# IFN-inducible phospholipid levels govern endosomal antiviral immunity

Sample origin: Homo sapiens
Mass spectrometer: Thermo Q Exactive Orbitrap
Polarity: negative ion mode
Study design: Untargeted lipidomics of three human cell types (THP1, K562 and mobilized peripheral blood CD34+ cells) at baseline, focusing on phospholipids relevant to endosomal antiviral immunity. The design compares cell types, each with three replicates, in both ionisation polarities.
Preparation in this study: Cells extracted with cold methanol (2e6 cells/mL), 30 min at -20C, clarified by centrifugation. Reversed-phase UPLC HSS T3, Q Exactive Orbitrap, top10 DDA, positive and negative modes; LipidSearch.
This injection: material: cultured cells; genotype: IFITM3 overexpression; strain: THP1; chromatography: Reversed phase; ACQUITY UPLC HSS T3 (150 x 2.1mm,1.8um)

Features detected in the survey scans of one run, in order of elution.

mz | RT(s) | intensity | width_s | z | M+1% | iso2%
874.4744 | 828 | 2.5e4 | 15 | - | - | -
213.0153 | 828 | 1.9e4 | 5 | - | - | -
255.0733 | 830 | 9.8e4 | 243 | - | - | -
842.5331 | 830 | 9.2e4 | 13 | 1 | 45 | -
787.5287 | 830 | 7.7e4 | 28 | - | - | -
919.7139 | 830 | 6.3e4 | 97 | - | - | -
830.5121 | 830 | 4.9e4 | 34 | - | - | -
981.5893 | 830 | 3.0e4 | 38 | - | - | -
824.4579 | 830 | 3.0e4 | 20 | - | - | -
178.0981 | 830 | 2.3e4 | 13 | - | - | -
1486.1177 | 831 | 1.3e5 | 24 | - | - | -
792.5185 | 831 | 9.5e4 | 26 | 1 | 38 | -
856.5516 | 831 | 6.0e4 | 12 | 1 | 61 | -
846.5517 | 831 | 5.1e4 | 50 | - | - | -
968.5847 | 831 | 4.0e4 | 45 | - | - | -
1007.5568 | 831 | 4.0e4 | 35 | - | - | -
1056.7328 | 831 | 2.9e4 | 34 | - | - | -
1493.0835 | 831 | 2.6e4 | 19 | - | - | -
944.5720 | 831 | 2.3e4 | 12 | - | - | -
796.5968 | 831 | 1.7e4 | 11 | - | - | -
928.5728 | 832 | 6.5e4 | 38 | - | - | -
481.4277 | 832 | 6.3e4 | 7 | - | - | -
1470.0910 | 832 | 3.5e4 | 23 | - | - | -
371.1570 | 832 | 2.8e4 | 9 | - | - | -
183.0114 | 832 | 2.7e4 | 82 | - | - | -
874.6147 | 832 | 2.6e4 | 46 | - | - | -
1097.7687 | 832 | 2.4e4 | 13 | - | - | -
934.7317 | 832 | 2.1e4 | 22 | - | - | -
283.2117 | 832 | 2.1e4 | 8 | - | - | -
309.1539 | 832 | 2.0e4 | 9 | - | - | -
829.6195 | 834 | 1.2e5 | 75 | - | - | -
889.5532 | 834 | 1.0e5 | 41 | - | - | -
914.5565 | 834 | 5.3e4 | 43 | - | - | -
994.5532 | 834 | 4.3e4 | 36 | - | - | -
660.5000 | 834 | 3.7e4 | 22 | - | - | -
1450.0791 | 834 | 3.1e4 | 18 | 1 | 96 | -
784.5520 | 834 | 3.0e4 | 15 | - | - | -
966.5707 | 834 | 2.6e4 | 8 | - | - | -
284.1957 | 834 | 2.5e4 | 30 | - | - | -
816.4521 | 835 | 4.6e4 | 16 | - | - | -
1442.0642 | 835 | 3.9e4 | 18 | 1 | 96 | -
1008.5576 | 835 | 3.1e4 | 16 | - | - | -
1110.7807 | 835 | 2.9e4 | 9 | - | - | -
1435.0862 | 835 | 2.9e4 | 9 | - | - | -
917.5768 | 835 | 2.7e4 | 22 | - | - | -
849.5913 | 836 | 1.1e5 | 41 | - | - | -
914.6054 | 836 | 9.8e4 | 57 | - | - | -
601.5182 | 836 | 8.2e4 | 5 | - | - | -
584.5281 | 836 | 4.9e4 | 7 | - | - | -
896.6023 | 836 | 3.2e4 | 74 | - | - | -
774.4880 | 836 | 3.1e4 | 14 | - | - | -
928.6200 | 836 | 3.0e4 | 26 | - | - | -
779.5228 | 838 | 1.1e5 | 19 | - | - | -
1460.0772 | 838 | 8.8e4 | 15 | 1 | 98 | -
1468.0771 | 838 | 5.5e4 | 22 | - | - | -
795.5923 | 838 | 3.6e4 | 28 | - | - | -
916.6760 | 838 | 3.4e4 | 5 | - | - | -
1472.1098 | 838 | 3.2e4 | 19 | - | - | -
878.5164 | 838 | 3.2e4 | 24 | - | - | -
939.6175 | 838 | 2.5e4 | 7 | - | - | -
257.2401 | 838 | 2.5e4 | 63 | - | - | -
690.5103 | 839 | 1.3e5 | 18 | 1 | 58 | -
801.5055 | 839 | 9.9e4 | 22 | 1 | 51 | -
976.6977 | 839 | 6.7e4 | 5 | 1 | 41 | -
962.6823 | 839 | 5.5e4 | 7 | 1 | 58 | -
843.4697 | 839 | 4.5e4 | 22 | - | - | -
1434.0735 | 839 | 3.4e4 | 20 | - | - | -
1446.0951 | 839 | 3.2e4 | 20 | - | - | -
915.5689 | 841 | 6.9e4 | 42 | - | - | -
980.5860 | 841 | 4.5e4 | 52 | - | - | -
906.5472 | 841 | 4.2e4 | 49 | - | - | -
561.2248 | 841 | 3.2e4 | 165 | - | - | -
906.4886 | 841 | 2.3e4 | 12 | - | - | -
866.5932 | 841 | 2.2e4 | 10 | - | - | -
1124.7959 | 841 | 2.0e4 | 14 | - | - | -
613.5187 | 842 | 5.9e4 | 5 | - | - | -
778.5922 | 842 | 4.7e4 | 8 | - | - | -
695.5496 | 842 | 4.5e4 | 10 | - | - | -
611.4912 | 842 | 4.3e4 | 5 | - | - | -
893.5361 | 842 | 2.9e4 | 20 | - | - | -
1473.1194 | 842 | 2.6e4 | 14 | - | - | -
493.3665 | 842 | 2.6e4 | 8 | - | - | -
1486.0940 | 843 | 1.2e5 | 11 | 1 | 93 | 55
842.4683 | 843 | 7.0e4 | 24 | - | - | -
929.5859 | 843 | 6.6e4 | 50 | 1 | 42 | -
879.6350 | 843 | 3.1e4 | 16 | - | - | -
523.3328 | 843 | 2.8e4 | 7 | - | - | -
1178.7794 | 843 | 2.6e4 | 10 | - | - | -
1068.7336 | 843 | 2.5e4 | 11 | - | - | -
879.5228 | 843 | 2.4e4 | 24 | - | - | -
994.6020 | 843 | 2.3e4 | 18 | - | - | -
269.1767 | 843 | 2.2e4 | 35 | - | - | -
351.2531 | 843 | 2.1e4 | 20 | - | - | -
269.0891 | 845 | 9.8e4 | 228 | - | - | -
865.6191 | 845 | 7.4e4 | 23 | - | - | -
1469.0813 | 845 | 5.4e4 | 19 | - | - | -
840.5206 | 845 | 4.2e4 | 19 | - | - | -
882.5843 | 845 | 3.7e4 | 70 | - | - | -
1002.7144 | 845 | 3.4e4 | 12 | - | - | -
918.5045 | 845 | 3.0e4 | 22 | - | - | -
